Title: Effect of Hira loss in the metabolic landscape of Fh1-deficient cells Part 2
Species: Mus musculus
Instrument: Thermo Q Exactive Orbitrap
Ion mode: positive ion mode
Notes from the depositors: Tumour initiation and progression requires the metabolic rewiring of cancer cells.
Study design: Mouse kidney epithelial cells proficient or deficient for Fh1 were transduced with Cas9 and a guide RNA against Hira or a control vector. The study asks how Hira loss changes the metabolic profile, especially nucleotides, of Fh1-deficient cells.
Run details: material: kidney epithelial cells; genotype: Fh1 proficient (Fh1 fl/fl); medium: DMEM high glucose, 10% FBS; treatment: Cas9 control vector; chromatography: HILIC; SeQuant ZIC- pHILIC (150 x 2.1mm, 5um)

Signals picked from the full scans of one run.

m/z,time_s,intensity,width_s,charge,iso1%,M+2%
826.188,720,1.3e5,5,-,-,-
239.149,720,1.2e5,40,-,-,-
280.188,720,1.2e5,6,-,-,-
615.154,721,8.8e5,11,1,26,-
270.148,721,5.0e5,44,-,-,-
86.060,721,4.6e5,44,-,-,-
212.063,721,3.6e5,14,-,-,-
630.070,721,3.5e5,20,-,-,-
212.124,721,2.4e5,20,-,-,-
767.334,721,2.3e5,25,-,-,-
164.067,721,2.0e5,23,-,-,-
746.301,721,1.6e5,21,3,130,-
101.071,721,1.6e5,49,-,-,-
263.106,721,1.5e5,9,-,-,-
767.180,721,1.4e5,26,-,-,-
639.072,723,2.9e5,8,-,-,-
473.191,723,1.8e5,5,-,-,-
82.053,723,1.5e5,55,-,-,-
446.180,723,1.4e5,6,-,-,-
125.107,723,1.4e5,57,-,-,-
142.086,723,1.3e5,346,-,-,-
315.158,724,1.2e6,11,-,-,-
232.140,724,7.7e5,8,-,-,-
382.200,724,2.8e5,15,-,-,-
196.080,724,2.6e5,41,-,-,-
520.182,724,1.3e5,8,-,-,-
146.165,725,8.4e5,6,-,-,-
831.197,725,6.2e5,6,-,-,-
250.051,725,3.3e5,10,-,-,-
342.202,725,1.6e5,11,-,-,-
222.170,725,1.5e5,53,-,-,-
424.186,725,1.3e5,10,-,-,-
401.195,725,1.3e5,21,-,-,-
137.046,725,1.3e5,9,-,-,-
450.018,726,4.5e5,11,-,-,-
330.073,726,3.2e5,9,-,-,-
160.097,726,2.4e5,39,-,-,-
212.112,726,2.2e5,9,-,-,-
349.054,726,2.0e5,10,-,-,-
814.240,726,1.9e5,10,-,-,-
